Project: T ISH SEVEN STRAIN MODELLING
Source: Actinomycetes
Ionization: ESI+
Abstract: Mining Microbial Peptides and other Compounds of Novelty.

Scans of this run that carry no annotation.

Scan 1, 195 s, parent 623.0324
strong (>30%): 477.989 540.005 558.017 623.032
medium (5-30%): 289.945 331.954 351.960 393.971 413.977 415.972 455.988 457.984 475.993 541.009

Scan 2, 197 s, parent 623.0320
strong (>30%): 477.990 540.006 558.017 623.032
medium (5-30%): 289.946 331.956 351.959 393.971 413.978 415.974 455.988 457.981 475.993 541.009

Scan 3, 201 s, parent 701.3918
strong (>30%): 701.391
weak (<5%): 135.093 200.090 225.095 286.103 295.006 331.102 335.164 368.166 376.167 468.979 557.987 583.014 602.044

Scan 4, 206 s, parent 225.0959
strong (>30%): 167.058 185.068
medium (5-30%): 140.048 170.097 213.059
weak (<5%): 107.046 118.068 131.090 150.966 186.073 195.146 206.149 207.090 223.063

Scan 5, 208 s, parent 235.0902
strong (>30%): 206.080 207.088
medium (5-30%): 208.091
weak (<5%): 97.096 105.068 159.077 180.075 181.077 184.958 190.963 205.073 209.090 216.070 219.146

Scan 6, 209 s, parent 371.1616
strong (>30%): 371.166
medium (5-30%): 136.110 144.083 158.025 175.111 202.087 241.099 243.073 269.093 279.200 325.190 330.148 331.983 352.167

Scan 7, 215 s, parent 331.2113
strong (>30%): 331.207
medium (5-30%): 98.984 105.039 109.067 111.053 120.091 136.075 181.135 184.074 197.046 239.081 264.076 313.217 329.189

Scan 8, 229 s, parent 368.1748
strong (>30%): 225.104
medium (5-30%): 144.082 226.106
weak (<5%): 207.094

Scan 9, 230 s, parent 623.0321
strong (>30%): 477.988 540.005 558.017 623.031
medium (5-30%): 289.943 331.952 351.959 393.969 413.976 415.973 455.987 457.982 475.994 541.008

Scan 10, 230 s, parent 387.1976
strong (>30%): 385.175
medium (5-30%): 160.078 171.089 255.115 290.100 367.175 369.127
weak (<5%): 128.050 133.969 240.031 295.147 296.162 301.118 311.095

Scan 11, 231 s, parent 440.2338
strong (>30%): 125.070 209.129 440.234
medium (5-30%): 153.065 155.079 181.134 210.130 232.111
weak (<5%): 161.007 171.078 174.056 187.087 203.082 282.094

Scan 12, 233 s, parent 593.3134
strong (>30%): 593.316
medium (5-30%): 100.078 127.077 171.046 196.082 241.098 251.058 264.054 291.145 295.065 320.191 352.236 388.894 478.179

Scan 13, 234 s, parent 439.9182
strong (>30%): 209.125
medium (5-30%): 125.069 154.073 181.132 210.127 232.110
weak (<5%): 108.080 112.076 144.081 153.066 160.077 182.136 211.136 233.114

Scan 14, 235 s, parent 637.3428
strong (>30%): 637.341
medium (5-30%): 171.082 183.105 263.057 282.087 339.105 365.112 404.177 418.017 473.212 499.121 518.017 602.024 622.021

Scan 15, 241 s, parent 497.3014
strong (>30%): 215.127
medium (5-30%): 115.088 134.090 144.082 200.085 216.132 225.089 225.158 238.083 259.151 264.112 295.189 303.171 347.203

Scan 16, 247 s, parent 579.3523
strong (>30%): 133.085 177.108
medium (5-30%): 134.088 159.048 186.125 188.098 195.118 221.135 283.178 284.179 287.086 302.124 338.090 577.311

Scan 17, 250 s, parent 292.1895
strong (>30%): 292.188
medium (5-30%): 99.048 108.048 131.096 133.092 143.077 168.081 174.055 178.121 180.066 213.058 220.069 238.132 247.164

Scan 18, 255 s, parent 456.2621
strong (>30%): 237.099 240.088 241.091 456.260
medium (5-30%): 97.064 141.106 158.057 197.164 225.158 232.109 238.103 239.070 242.094 281.119

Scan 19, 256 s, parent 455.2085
strong (>30%): 237.098 240.085
medium (5-30%): 105.077 144.041 225.102 238.108 239.081 239.113 241.090
weak (<5%): 233.110 234.096 240.028 258.098 261.104

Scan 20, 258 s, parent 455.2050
strong (>30%): 225.100 455.205
medium (5-30%): 189.104 226.103 231.114 253.094
weak (<5%): 144.083 160.076 171.092 172.079 190.110 232.119 237.103 240.089

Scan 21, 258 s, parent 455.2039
strong (>30%): 225.099 455.203
medium (5-30%): 189.101 226.102 231.111 253.095
weak (<5%): 144.081 171.089 172.074 190.104 213.103 232.113 237.098 240.086

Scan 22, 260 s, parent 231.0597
strong (>30%): 144.049
medium (5-30%): 132.085 144.086 145.052 146.065 154.068 160.076 170.078 189.110 213.110
weak (<5%): 97.108 159.106 171.098 212.111

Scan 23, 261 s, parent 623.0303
strong (>30%): 477.988 540.005 558.015 623.031
medium (5-30%): 289.943 331.954 351.959 393.971 413.976 415.972 455.988 475.992 541.008 621.345

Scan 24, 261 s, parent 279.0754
strong (>30%): 205.076 233.072 251.081
medium (5-30%): 185.063 191.085 206.081 234.078 252.088 261.065
weak (<5%): 174.026 178.066 219.062 237.164 250.113

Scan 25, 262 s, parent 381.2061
strong (>30%): 144.079 238.135
medium (5-30%): 239.135 381.208
weak (<5%): 109.063 117.000 145.082 203.911 225.098 235.094 237.132 250.175 321.130 379.185

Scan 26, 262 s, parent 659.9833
strong (>30%): 229.141
medium (5-30%): 133.084 211.134 230.150 273.171 274.167 317.190 416.047 602.022
weak (<5%): 139.118 255.170 275.015 469.199 643.352

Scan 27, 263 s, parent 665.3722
strong (>30%): 665.375
medium (5-30%): 97.094 230.082 325.137 622.030
weak (<5%): 133.083 144.087 313.146 353.193 359.016 421.167 455.950 467.121 663.401

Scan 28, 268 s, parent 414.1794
strong (>30%): 156.079 215.117 225.099
medium (5-30%): 134.058 144.080 190.088 212.065 226.102 414.177
weak (<5%): 132.081 181.141 213.069 230.076 277.133

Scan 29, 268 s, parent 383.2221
strong (>30%): 144.080 240.150
medium (5-30%): 97.073 145.083
weak (<5%): 164.105 183.142 237.096 241.151 298.078 302.065 325.155 367.138 381.214 381.283

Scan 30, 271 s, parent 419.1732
strong (>30%): 146.059 188.070 232.109 233.115
medium (5-30%): 118.062 130.062 140.085 144.081 163.118 215.117 248.135 265.168 290.123 361.220
